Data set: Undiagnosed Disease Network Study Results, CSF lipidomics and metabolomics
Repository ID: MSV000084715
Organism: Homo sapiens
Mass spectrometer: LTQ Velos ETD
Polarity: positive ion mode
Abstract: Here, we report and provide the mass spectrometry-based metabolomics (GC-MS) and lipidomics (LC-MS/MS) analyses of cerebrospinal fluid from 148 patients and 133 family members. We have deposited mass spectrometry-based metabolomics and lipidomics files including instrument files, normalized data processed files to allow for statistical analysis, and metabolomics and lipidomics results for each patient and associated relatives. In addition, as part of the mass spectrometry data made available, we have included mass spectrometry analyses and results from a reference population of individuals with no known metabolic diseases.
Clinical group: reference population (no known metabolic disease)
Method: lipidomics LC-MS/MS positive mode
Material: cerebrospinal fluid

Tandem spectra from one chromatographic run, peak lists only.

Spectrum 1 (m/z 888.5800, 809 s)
[mz 719.6099; int 20 / mz 803.2823; int 100 / mz 804.2638; int 35 / mz 815.2432; int 25 / mz 825.6046; int 29 / mz 828.4395; int 75 / mz 830.5394; int 50 / mz 831.3302; int 28 / mz 842.5986; int 24 / mz 851.4584; int 23 / mz 852.4882; int 38 / mz 853.3443; int 27 / mz 870.3559; int 32 / mz 871.4952; int 53]

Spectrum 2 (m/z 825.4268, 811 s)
[mz 161.0634; int 5 / mz 369.1597; int 7 / mz 425.2263; int 100 / mz 464.9348; int 5 / mz 495.2648; int 8 / mz 511.2630; int 68 / mz 526.4483; int 5 / mz 562.0928; int 6 / mz 635.8587; int 6 / mz 665.5458; int 5 / mz 769.3524; int 8 / mz 784.7809; int 5 / mz 804.8153; int 5 / mz 818.5327; int 5]

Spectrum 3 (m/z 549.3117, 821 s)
[mz 381.1253; int 5 / mz 437.1874; int 70 / mz 493.2499; int 100 / mz 549.3122; int 43]

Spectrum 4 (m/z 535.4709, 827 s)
[mz 121.0437; int 4 / mz 123.0929; int 3 / mz 135.0819; int 5 / mz 137.0909; int 2 / mz 149.0820; int 2 / mz 151.1055; int 1 / mz 191.1323; int 6 / mz 209.1614; int 24 / mz 235.2701; int 2 / mz 253.1868; int 18 / mz 265.2431; int 3 / mz 461.4025; int 3 / mz 492.5326; int 1 / mz 535.4637; int 100]

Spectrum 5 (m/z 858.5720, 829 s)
[mz 521.3016; int 69 / mz 597.6339; int 20 / mz 598.5793; int 93 / mz 632.3586; int 20 / mz 765.1172; int 16 / mz 773.3442; int 31 / mz 774.4450; int 15 / mz 798.4686; int 29 / mz 799.4198; int 26 / mz 800.5381; int 100 / mz 801.4986; int 16 / mz 822.8901; int 18 / mz 824.8117; int 22 / mz 840.4389; int 54]

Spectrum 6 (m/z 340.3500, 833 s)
[mz 185.1482; int 3 / mz 213.1962; int 4 / mz 227.1833; int 4 / mz 241.2943; int 4 / mz 255.2591; int 4 / mz 269.2927; int 4 / mz 283.2769; int 4 / mz 284.2548; int 3 / mz 304.3185; int 53 / mz 305.3197; int 30 / mz 322.3439; int 100 / mz 323.3313; int 61]

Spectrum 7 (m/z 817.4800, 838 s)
[mz 264.9383; int 3 / mz 283.0089; int 100 / mz 535.4690; int 29 / mz 557.5131; int 30 / mz 575.5176; int 5 / mz 799.4930; int 3]

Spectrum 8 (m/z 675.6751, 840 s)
[mz 110.8865; int 5 / mz 178.0665; int 6 / mz 184.0734; int 100 / mz 185.0765; int 21 / mz 186.0787; int 15 / mz 209.2265; int 6 / mz 209.9912; int 5 / mz 268.3385; int 5 / mz 357.1467; int 7 / mz 456.9262; int 7 / mz 470.3581; int 5 / mz 563.2236; int 7 / mz 598.9963; int 6 / mz 599.4689; int 6]

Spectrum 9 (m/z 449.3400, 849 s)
[mz 123.1171; int 54 / mz 124.9872; int 55 / mz 145.0439; int 51 / mz 149.0235; int 100 / mz 150.0255; int 81 / mz 177.0638; int 54 / mz 218.0168; int 52 / mz 231.0102; int 41 / mz 288.1861; int 46 / mz 307.3221; int 49 / mz 396.7211; int 39 / mz 422.9502; int 56]

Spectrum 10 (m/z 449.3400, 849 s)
[mz 141.1113; int 59 / mz 142.1581; int 43 / mz 290.2685; int 47 / mz 291.1630; int 42 / mz 308.3380; int 34 / mz 309.1262; int 24 / mz 364.8434; int 31 / mz 389.0679; int 48 / mz 390.0157; int 27 / mz 391.0793; int 31 / mz 393.1385; int 33 / mz 413.2387; int 24 / mz 431.3694; int 100 / mz 432.3375; int 36]

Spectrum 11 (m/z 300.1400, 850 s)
[mz 108.0722; int 11 / mz 158.8301; int 6 / mz 168.9926; int 8 / mz 227.1175; int 5 / mz 232.0850; int 18 / mz 239.1416; int 11 / mz 240.0818; int 42 / mz 240.9516; int 15 / mz 241.8440; int 32 / mz 256.1085; int 11 / mz 271.0883; int 16 / mz 282.2411; int 55 / mz 283.1909; int 100 / mz 285.2740; int 11]

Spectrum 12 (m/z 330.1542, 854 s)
[mz 186.2011; int 100 / mz 187.1417; int 24 / mz 207.1072; int 51 / mz 238.0770; int 19 / mz 258.2130; int 15 / mz 268.2590; int 49 / mz 270.2206; int 66 / mz 270.8990; int 19 / mz 272.1021; int 20 / mz 274.1230; int 13 / mz 294.3308; int 16 / mz 311.1415; int 17 / mz 312.1783; int 84 / mz 313.1293; int 28]

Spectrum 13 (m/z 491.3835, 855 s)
[mz 174.1549; int 17 / mz 238.2046; int 27 / mz 270.2156; int 12 / mz 358.4227; int 34 / mz 405.9738; int 9 / mz 432.3520; int 100 / mz 433.3283; int 60 / mz 434.3910; int 12 / mz 435.1427; int 64 / mz 455.1584; int 13 / mz 473.3943; int 27 / mz 474.2362; int 10 / mz 482.8858; int 9 / mz 483.5305; int 10]

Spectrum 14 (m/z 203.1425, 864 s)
[mz 81.0877; int 4 / mz 119.1319; int 15 / mz 121.1063; int 36 / mz 123.1265; int 18 / mz 143.0714; int 30 / mz 145.0526; int 35 / mz 147.1470; int 24 / mz 157.0819; int 5 / mz 159.1589; int 4 / mz 161.1149; int 75 / mz 175.1014; int 100 / mz 185.0996; int 87 / mz 187.1358; int 15 / mz 188.2084; int 32]

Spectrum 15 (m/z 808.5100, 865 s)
[mz 152.0068; int 8 / mz 153.0108; int 1 / mz 219.1745; int 5 / mz 220.1778; int 3 / mz 221.1809; int 1 / mz 241.1565; int 4 / mz 242.1598; int 3 / mz 370.1738; int 14 / mz 371.1769; int 15 / mz 372.1796; int 5 / mz 588.3410; int 3 / mz 589.3447; int 11 / mz 590.3474; int 9 / mz 808.5146; int 100]

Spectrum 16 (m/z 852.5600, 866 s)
[mz 416.2076; int 4 / mz 465.3398; int 15 / mz 551.3745; int 4 / mz 552.3519; int 5 / mz 634.2515; int 23 / mz 639.4803; int 7 / mz 765.3763; int 100 / mz 766.8192; int 5 / mz 796.3547; int 14 / mz 834.4229; int 44 / mz 835.5701; int 4 / mz 852.5584; int 41]

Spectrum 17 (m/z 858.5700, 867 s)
[mz 422.1043; int 29 / mz 604.2725; int 17 / mz 622.4185; int 4 / mz 640.2302; int 100 / mz 800.4651; int 8 / mz 822.4176; int 33 / mz 840.5875; int 5 / mz 841.5178; int 5]

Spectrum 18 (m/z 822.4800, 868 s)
[mz 386.1426; int 6 / mz 518.3060; int 8 / mz 548.2330; int 7 / mz 604.2912; int 54 / mz 766.4208; int 100]

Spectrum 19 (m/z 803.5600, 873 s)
[mz 203.1663; int 8 / mz 204.1646; int 6 / mz 219.1568; int 100 / mz 220.1535; int 81 / mz 221.1676; int 20 / mz 562.3574; int 4 / mz 730.3981; int 15 / mz 784.8372; int 3 / mz 785.6887; int 23 / mz 786.5115; int 72]

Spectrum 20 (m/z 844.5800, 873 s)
[mz 517.5370; int 62 / mz 520.5845; int 27 / mz 582.0865; int 15 / mz 607.8122; int 35 / mz 620.6650; int 18 / mz 626.0430; int 37 / mz 644.4605; int 15 / mz 760.4042; int 31 / mz 788.7500; int 79 / mz 800.9131; int 18 / mz 808.6055; int 30 / mz 826.4521; int 19 / mz 827.7510; int 19 / mz 844.5742; int 100]

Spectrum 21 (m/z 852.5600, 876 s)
[mz 634.4036; int 12 / mz 764.9807; int 14 / mz 765.7012; int 31 / mz 768.2596; int 25 / mz 792.2183; int 10 / mz 792.9346; int 11 / mz 794.1038; int 13 / mz 795.2690; int 15 / mz 796.5189; int 26 / mz 807.3958; int 8 / mz 808.5474; int 14 / mz 815.0490; int 11 / mz 816.6371; int 14 / mz 834.4909; int 100]

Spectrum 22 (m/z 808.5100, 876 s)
[mz 152.0066; int 7 / mz 153.0105; int 1 / mz 219.1741; int 3 / mz 220.1773; int 2 / mz 241.1564; int 3 / mz 242.1595; int 2 / mz 370.1734; int 12 / mz 371.1764; int 13 / mz 372.1794; int 4 / mz 588.3411; int 3 / mz 589.3438; int 9 / mz 590.3469; int 8 / mz 808.5135; int 100]

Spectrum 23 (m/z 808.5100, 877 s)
[mz 241.1369; int 9 / mz 242.1116; int 7 / mz 370.1602; int 43 / mz 371.1756; int 44 / mz 372.1636; int 16 / mz 588.3804; int 34 / mz 589.3743; int 100 / mz 590.3641; int 90 / mz 752.4315; int 7]

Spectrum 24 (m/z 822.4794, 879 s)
[mz 152.0069; int 11 / mz 179.1062; int 8 / mz 219.1740; int 14 / mz 241.1546; int 9 / mz 257.1508; int 29 / mz 330.1068; int 9 / mz 370.1732; int 43 / mz 386.1728; int 19 / mz 548.2729; int 19 / mz 576.3394; int 8 / mz 588.3417; int 16 / mz 604.3339; int 40 / mz 766.4393; int 100 / mz 794.5068; int 31]

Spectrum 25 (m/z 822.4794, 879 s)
[mz 257.1161; int 6 / mz 370.1414; int 11 / mz 386.1873; int 9 / mz 548.3431; int 6 / mz 588.3406; int 16 / mz 604.3209; int 61 / mz 764.7070; int 4 / mz 766.5439; int 100 / mz 794.5775; int 27]

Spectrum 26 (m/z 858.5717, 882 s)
[mz 422.0745; int 29 / mz 640.4160; int 100 / mz 715.1729; int 27 / mz 743.2116; int 34 / mz 773.1078; int 61 / mz 773.9871; int 44 / mz 790.9953; int 32 / mz 798.2002; int 33 / mz 800.5087; int 54 / mz 802.5407; int 27 / mz 822.4985; int 59 / mz 826.7041; int 28 / mz 840.3637; int 42 / mz 841.4058; int 33]

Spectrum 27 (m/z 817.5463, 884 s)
[mz 179.1714; int 4 / mz 203.1695; int 7 / mz 219.1406; int 100 / mz 520.0991; int 3 / mz 576.0962; int 7 / mz 632.2090; int 12 / mz 688.2172; int 28 / mz 742.7678; int 5 / mz 744.2583; int 68 / mz 817.5558; int 5]

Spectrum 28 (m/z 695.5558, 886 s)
[mz 184.1209; int 6 / mz 255.2113; int 10 / mz 302.1542; int 30 / mz 312.2475; int 100 / mz 338.2643; int 4 / mz 394.3191; int 7 / mz 424.2600; int 4 / mz 467.3319; int 34 / mz 512.3577; int 28 / mz 595.4293; int 16 / mz 634.4968; int 10 / mz 695.5538; int 25]

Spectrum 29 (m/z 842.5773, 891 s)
[mz 542.3865; int 14 / mz 728.5745; int 18 / mz 739.1182; int 9 / mz 757.4023; int 46 / mz 782.3972; int 9 / mz 784.0134; int 17 / mz 784.6376; int 100 / mz 785.3544; int 11 / mz 796.8087; int 20 / mz 797.7452; int 69 / mz 806.3815; int 20 / mz 807.1144; int 13 / mz 824.0003; int 17 / mz 824.6345; int 36]

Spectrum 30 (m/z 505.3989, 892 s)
[mz 371.2820; int 14 / mz 385.2967; int 19 / mz 386.2494; int 10 / mz 407.3136; int 27 / mz 421.0267; int 31 / mz 445.0254; int 23 / mz 446.0864; int 21 / mz 447.0615; int 29 / mz 461.4928; int 10 / mz 469.1866; int 19 / mz 487.3495; int 82 / mz 488.3000; int 100 / mz 496.8302; int 70 / mz 497.4751; int 53]

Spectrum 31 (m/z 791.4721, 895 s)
[mz 153.8466; int 5 / mz 156.1030; int 5 / mz 195.0417; int 24 / mz 306.3629; int 5 / mz 372.1691; int 4 / mz 433.2703; int 100 / mz 439.1273; int 40 / mz 495.1908; int 39 / mz 597.1510; int 5 / mz 604.5798; int 5 / mz 682.5214; int 5 / mz 704.2310; int 5 / mz 733.4196; int 5 / mz 791.4655; int 15]

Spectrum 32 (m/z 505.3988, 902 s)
[mz 357.3683; int 21 / mz 389.0490; int 15 / mz 407.3009; int 26 / mz 419.8281; int 32 / mz 420.9157; int 28 / mz 439.2438; int 18 / mz 445.1655; int 45 / mz 446.1318; int 14 / mz 447.4131; int 28 / mz 469.4715; int 15 / mz 487.3001; int 74 / mz 488.3058; int 84 / mz 497.0689; int 100 / mz 505.4053; int 58]

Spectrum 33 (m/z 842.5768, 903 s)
[mz 120.9660; int 57 / mz 150.1891; int 6 / mz 184.0733; int 7 / mz 254.2297; int 6 / mz 310.3087; int 17 / mz 413.2676; int 33 / mz 430.2681; int 36 / mz 435.2498; int 100 / mz 479.1863; int 23 / mz 480.1894; int 14 / mz 487.2180; int 25 / mz 533.2277; int 25 / mz 547.9061; int 6 / mz 778.7456; int 5]

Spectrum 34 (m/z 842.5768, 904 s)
[mz 430.2643; int 28 / mz 435.3183; int 17 / mz 479.2253; int 6 / mz 480.1867; int 6 / mz 533.1810; int 100 / mz 542.2731; int 4 / mz 757.5251; int 4 / mz 782.2162; int 4 / mz 782.8679; int 5 / mz 783.6467; int 6 / mz 784.5956; int 26 / mz 785.5521; int 4 / mz 796.3503; int 4 / mz 824.3906; int 6]

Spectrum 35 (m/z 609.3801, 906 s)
[mz 237.0766; int 7 / mz 363.1856; int 23 / mz 419.2982; int 90 / mz 420.0466; int 10 / mz 463.4981; int 8 / mz 475.3341; int 100 / mz 515.5298; int 7 / mz 546.8363; int 8 / mz 549.2326; int 10 / mz 551.4878; int 19 / mz 553.3816; int 18 / mz 590.5636; int 7 / mz 591.2783; int 17 / mz 592.3074; int 18]

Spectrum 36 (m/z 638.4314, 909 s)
[mz 386.0746; int 6 / mz 450.3835; int 7 / mz 526.1118; int 14 / mz 537.1013; int 5 / mz 548.5579; int 19 / mz 551.4218; int 6 / mz 552.5006; int 4 / mz 556.9033; int 4 / mz 578.0516; int 7 / mz 581.1941; int 27 / mz 582.2925; int 100 / mz 602.3300; int 5 / mz 620.4246; int 11 / mz 629.9806; int 13]

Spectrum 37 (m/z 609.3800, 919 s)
[mz 325.3568; int 16 / mz 355.2581; int 25 / mz 446.5294; int 19 / mz 451.4682; int 21 / mz 469.2791; int 14 / mz 470.3224; int 28 / mz 523.6544; int 25 / mz 549.0645; int 100 / mz 550.3247; int 19 / mz 551.1967; int 41 / mz 573.2615; int 19 / mz 590.5929; int 15 / mz 591.5146; int 70 / mz 592.4196; int 70]

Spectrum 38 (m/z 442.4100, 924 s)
[mz 123.1166; int 1 / mz 283.2634; int 2 / mz 284.2664; int 6 / mz 285.2693; int 2 / mz 300.2893; int 6 / mz 301.2930; int 12 / mz 302.2958; int 5 / mz 340.3209; int 7 / mz 341.3242; int 28 / mz 342.3271; int 17 / mz 385.3499; int 2 / mz 386.3524; int 2 / mz 442.4157; int 100]

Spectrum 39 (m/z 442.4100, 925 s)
[mz 283.2781; int 7 / mz 284.2743; int 15 / mz 285.2758; int 3 / mz 300.3321; int 13 / mz 301.2822; int 27 / mz 302.2572; int 6 / mz 341.3367; int 100 / mz 342.2767; int 30 / mz 385.3418; int 12 / mz 386.3120; int 4]

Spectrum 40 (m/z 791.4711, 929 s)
[mz 119.8792; int 4 / mz 120.9660; int 10 / mz 139.9774; int 5 / mz 184.0721; int 4 / mz 313.1198; int 7 / mz 369.1814; int 9 / mz 419.2532; int 11 / mz 439.1274; int 39 / mz 488.1811; int 5 / mz 495.1900; int 71 / mz 607.4109; int 100 / mz 692.0503; int 4 / mz 733.4266; int 7 / mz 791.4636; int 15]

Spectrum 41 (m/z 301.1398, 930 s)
[mz 137.0773; int 1 / mz 170.9789; int 3 / mz 227.1557; int 3 / mz 239.1971; int 1 / mz 240.2951; int 25 / mz 242.8138; int 1 / mz 245.2185; int 4 / mz 257.1102; int 1 / mz 259.0316; int 1 / mz 260.0258; int 2 / mz 273.2929; int 3 / mz 283.1366; int 40 / mz 284.2716; int 34 / mz 301.1371; int 100]

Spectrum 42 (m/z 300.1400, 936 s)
[mz 106.0904; int 4 / mz 200.0636; int 4 / mz 215.8842; int 7 / mz 225.0068; int 4 / mz 232.2474; int 4 / mz 236.2768; int 10 / mz 241.0579; int 11 / mz 243.0164; int 8 / mz 244.1223; int 5 / mz 245.1708; int 4 / mz 258.1932; int 8 / mz 265.2297; int 6 / mz 272.2976; int 13 / mz 283.2777; int 100]

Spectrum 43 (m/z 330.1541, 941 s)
[mz 73.0557; int 16 / mz 145.1102; int 31 / mz 186.1445; int 76 / mz 187.1413; int 14 / mz 207.1573; int 28 / mz 238.2924; int 17 / mz 254.0562; int 12 / mz 258.1106; int 13 / mz 268.3015; int 51 / mz 272.1966; int 38 / mz 294.0721; int 27 / mz 311.2236; int 23 / mz 312.3068; int 100 / mz 313.2629; int 31]

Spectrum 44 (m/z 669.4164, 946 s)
[mz 369.2726; int 9 / mz 557.1318; int 11 / mz 567.3309; int 3 / mz 594.9033; int 5 / mz 611.3932; int 55 / mz 613.2794; int 100 / mz 633.2899; int 3 / mz 641.4339; int 10 / mz 651.3370; int 5 / mz 652.6166; int 8 / mz 658.7986; int 4]

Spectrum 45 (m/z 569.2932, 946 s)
[mz 401.1069; int 18 / mz 457.1689; int 100 / mz 513.2316; int 16]

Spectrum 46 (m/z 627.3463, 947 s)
[mz 159.0392; int 5 / mz 345.0213; int 6 / mz 400.7497; int 6 / mz 469.3275; int 100 / mz 552.5936; int 7]

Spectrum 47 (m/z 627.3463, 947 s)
[mz 339.2899; int 4 / mz 340.3965; int 8 / mz 341.2947; int 17 / mz 345.2625; int 7 / mz 469.3464; int 100 / mz 541.7487; int 5 / mz 542.8904; int 6 / mz 564.4832; int 3 / mz 567.1992; int 12 / mz 569.3126; int 14 / mz 591.1627; int 4 / mz 608.8777; int 5 / mz 609.7922; int 3 / mz 610.5020; int 12]

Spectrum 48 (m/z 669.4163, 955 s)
[mz 369.3239; int 15 / mz 476.2583; int 4 / mz 548.2063; int 4 / mz 551.4008; int 3 / mz 557.3712; int 12 / mz 584.4958; int 3 / mz 609.4078; int 4 / mz 611.4591; int 31 / mz 613.2954; int 100 / mz 633.4212; int 3 / mz 641.5165; int 17 / mz 651.7000; int 8 / mz 652.5999; int 3 / mz 654.2776; int 3]

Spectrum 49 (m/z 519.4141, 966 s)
[mz 281.2311; int 20 / mz 400.9862; int 19 / mz 402.8477; int 20 / mz 433.9303; int 22 / mz 458.9721; int 51 / mz 460.0418; int 31 / mz 460.8477; int 24 / mz 463.2575; int 19 / mz 475.3260; int 18 / mz 476.7202; int 19 / mz 483.1352; int 31 / mz 487.5556; int 24 / mz 501.2337; int 100 / mz 502.3291; int 28]

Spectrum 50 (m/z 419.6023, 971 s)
[mz 100.1118; int 100 / mz 119.1288; int 11]

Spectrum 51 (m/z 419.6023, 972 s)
[mz 119.1614; int 58 / mz 275.1580; int 21 / mz 347.3695; int 100]

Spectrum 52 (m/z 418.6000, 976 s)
[mz 101.0951; int 12 / mz 344.8331; int 100]

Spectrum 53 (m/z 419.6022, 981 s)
[mz 100.1119; int 100 / mz 101.1153; int 6 / mz 119.1290; int 11]

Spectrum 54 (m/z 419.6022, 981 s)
[mz 100.1869; int 19 / mz 346.5795; int 100 / mz 347.5640; int 17]

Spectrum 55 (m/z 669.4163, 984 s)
[mz 117.8516; int 7 / mz 231.8821; int 7 / mz 275.0704; int 7 / mz 369.1805; int 23 / mz 387.0947; int 11 / mz 499.2397; int 100 / mz 500.2371; int 15 / mz 514.2508; int 7 / mz 514.4030; int 7 / mz 555.3022; int 73 / mz 556.3046; int 12 / mz 611.3638; int 24 / mz 612.3715; int 10 / mz 613.2681; int 12]

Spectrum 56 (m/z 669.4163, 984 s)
[mz 557.2627; int 4 / mz 611.3693; int 100 / mz 613.2520; int 61 / mz 641.8533; int 5 / mz 651.4845; int 6]

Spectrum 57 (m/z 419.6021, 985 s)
[mz 100.1043; int 100 / mz 127.1617; int 11 / mz 149.0837; int 6 / mz 275.2011; int 15 / mz 289.2563; int 4]

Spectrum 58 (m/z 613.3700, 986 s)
[mz 444.1801; int 8 / mz 445.1835; int 10 / mz 499.2371; int 6 / mz 500.2428; int 48 / mz 501.2455; int 100 / mz 556.3041; int 6 / mz 557.3085; int 27]

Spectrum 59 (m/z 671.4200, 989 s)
[mz 375.0551; int 5 / mz 431.2476; int 14 / mz 487.2969; int 17 / mz 503.2513; int 5 / mz 541.2442; int 17 / mz 559.3178; int 72 / mz 586.4460; int 5 / mz 611.4257; int 22 / mz 612.3544; int 100 / mz 613.3882; int 27 / mz 614.3032; int 15 / mz 615.3627; int 38 / mz 653.3856; int 11]

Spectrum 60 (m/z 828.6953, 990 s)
[mz 127.0152; int 21 / mz 128.0217; int 18 / mz 133.0860; int 3 / mz 189.0306; int 7 / mz 227.0681; int 4 / mz 228.0741; int 41 / mz 245.0934; int 16 / mz 246.0998; int 16 / mz 401.2084; int 4 / mz 402.2146; int 29 / mz 527.5381; int 4 / mz 528.2252; int 4 / mz 528.5481; int 95 / mz 702.6885; int 100]
